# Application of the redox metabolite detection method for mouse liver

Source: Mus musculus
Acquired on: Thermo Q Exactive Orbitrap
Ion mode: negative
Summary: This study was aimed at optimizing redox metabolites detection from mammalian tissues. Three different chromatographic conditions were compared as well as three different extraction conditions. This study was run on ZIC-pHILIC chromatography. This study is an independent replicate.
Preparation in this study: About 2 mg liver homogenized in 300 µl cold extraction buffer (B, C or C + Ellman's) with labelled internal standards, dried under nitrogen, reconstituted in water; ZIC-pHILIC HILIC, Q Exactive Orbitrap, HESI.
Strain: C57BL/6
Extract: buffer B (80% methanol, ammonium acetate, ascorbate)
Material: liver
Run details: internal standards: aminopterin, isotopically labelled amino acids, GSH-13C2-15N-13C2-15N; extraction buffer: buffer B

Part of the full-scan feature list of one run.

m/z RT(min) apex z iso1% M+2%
141.019 14.43 2.3e4 - - -
133.066 14.43 2.0e4 - - -
227.072 14.48 3.5e4 - - -
276.932 14.48 2.3e4 - - -
137.941 14.51 2.1e4 - - -
163.040 14.51 2.1e4 - - -
163.077 14.51 2.0e4 - - -
183.103 14.53 3.1e4 - - -
164.955 14.53 2.8e4 - - -
194.940 14.58 3.5e4 - - -
221.182 14.61 2.5e4 - - -
123.045 14.61 2.1e4 - - -
129.019 14.63 7.7e4 - - -
346.878 14.63 2.4e4 - - -
151.051 14.63 2.0e4 - - -
96.977 14.66 5.6e4 - - -
211.134 14.69 2.8e4 - - -
124.007 14.71 4.2e4 - - -
239.140 14.71 3.4e4 - - -
286.060 14.71 2.9e4 - - -
96.970 14.74 8.4e4 - - -
173.104 14.76 5.6e4 - - -
296.883 14.76 3.4e4 - - -
166.958 14.76 2.3e4 - - -
91.040 14.79 4.7e4 - - -
93.018 14.79 2.7e4 - - -
235.905 14.79 2.3e4 - - -
163.113 14.79 2.0e4 - - -
122.968 14.84 1.2e5 - - -
183.113 14.86 4.7e4 - - -
362.855 14.86 2.4e4 - - -
350.870 14.86 2.4e4 - - -
96.977 14.89 6.6e4 - - -
130.051 14.89 2.1e4 - - -
74.994 14.91 3.9e4 - - -
96.985 14.91 2.3e4 - - -
244.906 14.94 5.2e4 - - -
268.924 14.94 2.2e4 - - -
172.917 14.94 2.1e4 - - -
221.182 14.94 2.1e4 - - -
395.969 14.96 2.2e4 - - -
154.947 14.96 1.2e5 - - -
188.955 14.96 2.1e4 - - -
459.327 14.96 2.1e4 - - -
137.941 14.96 2.0e4 - - -
180.958 14.99 6.8e4 - - -
223.028 15.01 4.4e4 - - -
125.097 15.01 2.2e4 - - -
140.035 15.06 2.6e4 - - -
105.056 15.06 2.3e4 - - -
141.056 15.06 2.2e4 - - -
93.019 15.06 2.1e4 - - -
114.056 15.06 2.0e4 - - -
256.891 15.09 5.1e4 - - -
164.955 15.11 2.8e4 - - -
162.961 15.14 1.3e5 - - -
223.134 15.14 2.0e4 - - -
125.061 15.16 2.2e4 - - -
141.019 15.16 2.1e4 - - -
395.969 15.18 2.2e4 - - -
80.965 15.19 1.3e5 - - -
286.060 15.19 3.2e4 - - -
221.182 15.19 2.8e4 - - -
235.905 15.19 2.7e4 - - -
112.999 15.19 2.2e4 - - -
78.959 15.21 2.2e4 - - -
280.873 15.21 2.1e4 - - -
151.051 15.21 2.1e4 - - -
153.092 15.26 3.4e4 - - -
196.936 15.26 2.9e4 - - -
131.071 15.26 2.6e4 - - -
213.143 15.26 2.2e4 - - -
133.066 15.26 2.0e4 - - -
90.028 15.29 2.0e4 - - -
400.868 15.31 2.7e4 - - -
211.145 15.31 2.0e4 - - -
262.908 15.34 1.2e5 - - -
220.936 15.34 3.2e4 - - -
168.961 15.34 2.3e4 - - -
94.030 15.34 2.2e4 - - -
83.014 15.34 2.0e4 - - -
169.098 15.34 2.0e4 - - -
129.092 15.36 1.5e5 - - -
288.887 15.36 2.8e4 - - -
96.977 15.39 6.5e4 - - -
334.897 15.39 4.9e4 - - -
344.853 15.39 2.4e4 - - -
195.051 15.41 9.7e4 - - -
124.007 15.41 9.6e4 - - -
286.060 15.41 5.7e4 - - -
340.125 15.41 2.4e4 - - -
395.969 15.41 2.2e4 - - -
114.056 15.44 2.4e4 - - -
434.844 15.49 2.2e4 - - -
190.919 15.57 2.9e4 - - -
201.113 15.57 2.8e4 - - -
416.842 15.57 2.1e4 - - -
211.134 15.59 2.2e4 - - -
145.087 15.59 2.1e4 - - -
94.030 15.64 2.3e4 - - -
126.056 15.64 2.0e4 - - -
124.007 15.67 5.2e4 - - -
188.955 15.67 2.5e4 - - -
294.180 15.69 2.9e4 - - -
249.171 15.72 2.1e4 - - -
414.846 15.72 2.1e4 - - -
154.087 15.74 2.9e4 - - -
157.051 15.74 2.5e4 - - -
306.897 15.74 2.4e4 - - -
162.961 15.77 1.3e5 - - -
96.977 15.77 5.9e4 - - -
141.056 15.77 2.0e4 - - -
241.145 15.79 2.5e4 - - -
332.897 15.79 2.5e4 - - -
235.954 15.82 2.9e4 - - -
165.997 15.82 2.0e4 - - -
224.916 15.84 2.2e4 - - -
395.969 15.87 2.8e4 - - -
340.204 15.87 2.5e4 - - -
172.917 15.87 2.0e4 - - -
162.958 15.89 3.3e4 - - -
166.015 15.89 2.3e4 - - -
220.936 15.92 3.0e4 - - -
134.986 15.92 2.4e4 - - -
125.097 15.92 2.0e4 - - -
211.134 15.92 2.0e4 - - -
144.976 15.94 2.7e4 - - -
137.967 15.94 2.0e4 - - -
207.139 15.97 2.0e4 - - -
221.182 15.99 2.5e4 - - -
117.019 16.04 1.4e5 - - -
96.977 16.04 5.9e4 - - -
154.087 16.04 2.5e4 - - -
164.939 16.04 2.1e4 - - -
97.030 16.04 2.0e4 - - -
141.056 16.07 2.4e4 - - -
124.007 16.09 7.8e4 - - -
286.060 16.09 4.5e4 - - -
187.061 16.09 2.6e4 - - -
116.072 16.09 2.5e4 - - -
159.103 16.09 2.2e4 - - -
306.985 16.09 2.2e4 - - -
221.118 16.17 2.2e4 - - -
131.071 16.22 2.6e4 - - -
125.097 16.22 2.2e4 - - -
94.030 16.22 2.1e4 - - -
125.061 16.24 2.3e4 - - -
183.139 16.24 2.0e4 - - -
129.019 16.27 6.7e4 - - -
168.961 16.27 2.2e4 - - -
164.939 16.29 2.1e4 - - -
96.977 16.34 5.5e4 - - -
134.973 16.34 2.4e4 - - -
140.035 16.34 2.1e4 - - -
221.118 16.34 2.1e4 - - -
286.060 16.39 4.5e4 - - -
130.087 16.39 3.2e4 - - -
235.905 16.45 2.7e4 - - -
306.897 16.45 2.6e4 - - -
394.851 16.47 3.7e4 - - -
124.007 16.50 8.6e4 - - -
286.060 16.50 6.2e4 - - -
134.047 16.50 4.3e4 - - -
142.051 16.50 2.7e4 - - -
223.134 16.50 2.4e4 - - -
137.967 16.50 2.3e4 - - -
340.125 16.50 2.2e4 - - -
113.036 16.50 2.0e4 - - -
116.072 16.52 2.2e4 - - -
141.019 16.52 2.1e4 - - -
93.035 16.57 1.3e5 - - -
93.019 16.57 2.6e4 - - -
117.019 16.60 1.3e5 - - -
159.066 16.60 2.8e4 - - -
94.030 16.60 2.4e4 - - -
213.150 16.60 2.2e4 - - -
286.060 16.62 3.1e4 - - -
163.113 16.62 2.1e4 - - -
251.947 16.65 2.3e4 - - -
108.045 16.65 2.0e4 - - -
221.182 16.67 2.4e4 - - -
163.040 16.67 2.1e4 - - -
220.936 16.67 2.0e4 - - -
183.103 16.70 2.7e4 - - -
235.954 16.72 2.3e4 - - -
175.025 16.75 3.0e4 - - -
112.999 16.75 2.7e4 - - -
434.843 16.75 2.4e4 - - -
114.934 16.77 2.2e4 - - -
187.061 16.77 2.2e4 - - -
165.997 16.80 2.0e4 - - -
234.158 16.80 2.0e4 - - -
286.060 16.85 3.7e4 - - -
220.936 16.85 2.2e4 - - -
366.116 16.85 2.1e4 - - -
96.977 16.92 5.0e4 - - -
199.134 16.92 2.2e4 - - -
133.066 16.92 2.1e4 - - -
286.060 16.95 6.5e4 - - -
306.986 16.95 3.3e4 - - -
371.067 16.95 2.7e4 - - -
144.976 16.95 2.1e4 - - -
410.836 17.02 2.4e4 - - -
169.098 17.02 2.3e4 - - -
179.056 17.05 2.3e4 - - -
123.009 17.05 2.1e4 - - -
112.999 17.07 2.3e4 - - -
213.143 17.07 2.1e4 - - -
220.147 17.10 3.2e4 - - -
83.014 17.10 2.3e4 - - -
137.967 17.10 2.2e4 - - -
195.051 17.12 1.1e5 - - -
128.035 17.12 9.6e4 - - -
286.060 17.12 8.2e4 - - -
124.007 17.12 7.9e4 - - -
134.048 17.12 4.9e4 - - -
366.116 17.12 4.7e4 - - -
151.026 17.12 3.8e4 - - -
185.009 17.12 3.1e4 - - -
107.036 17.12 2.9e4 - - -
232.937 17.12 2.3e4 - - -
207.139 17.15 2.1e4 - - -
392.863 17.15 2.1e4 - - -
249.171 17.15 2.0e4 - - -
96.977 17.20 4.8e4 - - -
288.895 17.20 2.7e4 - - -
201.113 17.20 2.2e4 - - -
162.093 17.22 2.0e4 - - -
336.868 17.27 3.3e4 - - -
265.164 17.30 2.2e4 - - -
116.072 17.30 2.2e4 - - -
166.015 17.30 2.2e4 - - -
188.955 17.30 2.1e4 - - -
196.903 17.30 2.1e4 - - -
111.009 17.33 4.9e4 - - -
153.092 17.33 2.5e4 - - -
141.019 17.33 2.4e4 - - -
157.051 17.33 2.4e4 - - -
140.035 17.33 2.4e4 - - -
162.958 17.35 2.6e4 - - -
306.897 17.35 2.1e4 - - -
118.918 17.40 2.7e4 - - -
195.906 17.43 6.2e4 - - -
113.036 17.48 2.6e4 - - -
196.936 17.48 2.6e4 - - -
350.870 17.48 2.3e4 - - -
396.961 17.50 2.2e4 - - -
96.977 17.53 5.8e4 - - -
117.929 17.55 4.9e4 - - -
133.066 17.58 2.2e4 - - -
159.103 17.60 2.1e4 - - -
272.883 17.63 6.9e4 - - -
239.140 17.65 3.8e4 - - -
125.061 17.65 2.0e4 - - -
355.878 17.65 2.0e4 - - -
127.040 17.68 2.3e4 - - -
116.072 17.68 2.1e4 - - -
96.977 17.70 5.4e4 - - -
157.909 17.70 2.5e4 - - -
142.051 17.70 2.4e4 - - -
156.909 17.73 7.7e4 - - -
174.955 17.73 2.0e4 - - -
406.903 17.75 7.1e4 - - -
158.909 17.75 2.8e4 - - -
221.182 17.75 2.5e4 - - -
175.025 17.75 2.1e4 - - -
190.919 17.80 2.2e4 - - -
165.997 17.83 2.2e4 - - -
329.925 17.88 2.5e4 - - -
154.088 17.88 2.2e4 - - -
395.969 17.90 4.1e4 - - -
168.961 17.90 3.5e4 - - -
160.910 17.90 3.1e4 - - -
220.147 17.90 3.0e4 - - -
235.954 17.90 2.2e4 - - -
96.978 17.93 6.0e4 - - -
105.056 17.93 2.1e4 - - -
130.051 17.95 2.2e4 - - -
166.015 17.95 2.0e4 - - -
306.985 17.98 3.1e4 - - -
175.025 17.98 2.7e4 - - -
286.060 17.98 2.4e4 - - -
249.171 17.98 2.3e4 - - -
164.955 17.98 2.0e4 - - -
254.919 18.00 1.3e5 - - -
340.204 18.00 2.1e4 - - -
172.970 18.05 1.2e5 - - -
118.009 18.05 3.2e4 - - -
277.145 18.05 2.3e4 - - -
314.886 18.08 7.4e4 - - -
141.019 18.13 2.2e4 - - -
255.901 18.13 2.1e4 - - -
332.897 18.15 3.7e4 - - -
190.919 18.18 2.1e4 - - -
223.134 18.26 2.2e4 - - -
126.020 18.26 2.1e4 - - -
192.911 18.33 2.5e4 - - -
354.879 18.36 5.6e4 - - -
251.947 18.36 2.4e4 - - -
273.883 18.36 2.3e4 - - -
154.948 18.38 7.1e4 - - -
288.887 18.41 2.1e4 - - -
330.922 18.41 2.0e4 - - -
117.056 18.43 2.8e4 - - -
238.889 18.43 2.2e4 - - -
154.960 18.46 1.0e5 - - -
194.952 18.51 7.9e4 - - -
145.124 18.51 2.5e4 - - -
350.870 18.51 2.1e4 - - -
125.024 18.53 2.7e4 - - -
211.134 18.53 2.2e4 - - -
176.942 18.56 3.2e4 - - -
96.978 18.58 5.6e4 - - -
80.965 18.61 1.2e5 - - -
113.036 18.61 2.4e4 - - -
137.967 18.63 2.1e4 - - -
154.972 18.63 2.0e4 - - -
195.051 18.66 2.2e4 - - -
221.182 18.66 2.1e4 - - -
124.007 18.66 2.0e4 - - -
149.061 18.71 2.1e4 - - -
296.883 18.73 2.5e4 - - -
157.051 18.76 2.0e4 - - -
96.977 18.78 4.6e4 - - -
362.855 18.78 2.2e4 - - -
326.188 18.78 2.0e4 - - -
151.077 18.81 2.0e4 - - -
241.145 18.88 2.5e4 - - -
182.010 18.88 2.3e4 - - -
166.015 18.93 2.2e4 - - -
196.936 18.93 2.2e4 - - -
376.861 18.96 4.8e4 - - -
96.978 18.96 4.8e4 - - -
316.894 18.98 4.4e4 - - -
299.888 18.98 2.3e4 - - -
162.093 18.98 2.1e4 - - -
227.072 19.03 2.6e4 - - -
166.023 19.09 2.2e4 - - -
97.030 19.09 2.2e4 - - -
145.087 19.09 2.1e4 - - -
294.912 19.11 5.9e4 - - -
228.205 19.11 2.5e4 - - -
416.854 19.11 2.5e4 - - -
306.898 19.11 2.4e4 - - -
213.143 19.16 2.2e4 - - -
276.901 19.19 2.9e4 - - -
234.945 19.21 5.0e4 - - -
288.887 19.21 3.2e4 - - -
355.879 19.24 4.3e4 - - -
482.826 19.26 2.2e4 - - -
157.051 19.26 2.0e4 - - -
328.880 19.29 1.1e5 - - -
168.013 19.29 2.1e4 - - -
174.955 19.29 2.1e4 - - -
200.958 19.34 6.3e4 - - -
500.816 19.34 5.4e4 - - -
352.895 19.34 3.0e4 - - -
151.077 19.34 2.3e4 - - -
130.088 19.34 2.1e4 - - -
588.789 19.34 2.1e4 - - -
382.866 19.36 3.2e4 - - -
240.950 19.36 3.0e4 - - -
448.837 19.36 2.8e4 - - -
488.829 19.36 2.8e4 - - -
258.909 19.36 2.0e4 - - -
300.917 19.39 3.4e4 - - -
368.872 19.41 2.6e4 - - -
221.182 19.41 2.2e4 - - -
394.852 19.44 7.8e4 - - -
303.903 19.44 2.9e4 - - -
389.872 19.44 2.3e4 - - -
130.051 19.44 2.2e4 - - -
405.848 19.44 2.2e4 - - -
117.056 19.44 2.1e4 - - -
118.918 19.46 2.6e4 - - -
340.910 19.46 2.4e4 - - -
108.046 19.46 2.3e4 - - -
198.955 19.46 2.3e4 - - -
101.981 19.49 4.0e4 - - -
403.875 19.49 2.3e4 - - -
402.873 19.49 2.1e4 - - -
87.045 19.51 1.2e5 - - -
364.874 19.51 9.5e4 - - -
412.887 19.51 3.8e4 - - -
434.844 19.54 6.8e4 1 22 -
409.868 19.54 2.7e4 - - -
418.867 19.54 2.5e4 - - -
478.859 19.56 4.9e4 - - -
338.885 19.56 2.7e4 - - -
93.019 19.56 2.1e4 - - -
371.871 19.56 2.1e4 - - -
350.893 19.58 2.5e4 - - -
438.866 19.58 2.0e4 - - -
397.860 19.59 7.6e4 - - -
470.839 19.59 2.6e4 - - -
344.878 19.61 1.1e5 - - -
291.895 19.61 9.7e4 - - -
336.889 19.61 3.2e4 - - -
439.864 19.61 2.5e4 - - -
346.915 19.61 2.2e4 - - -
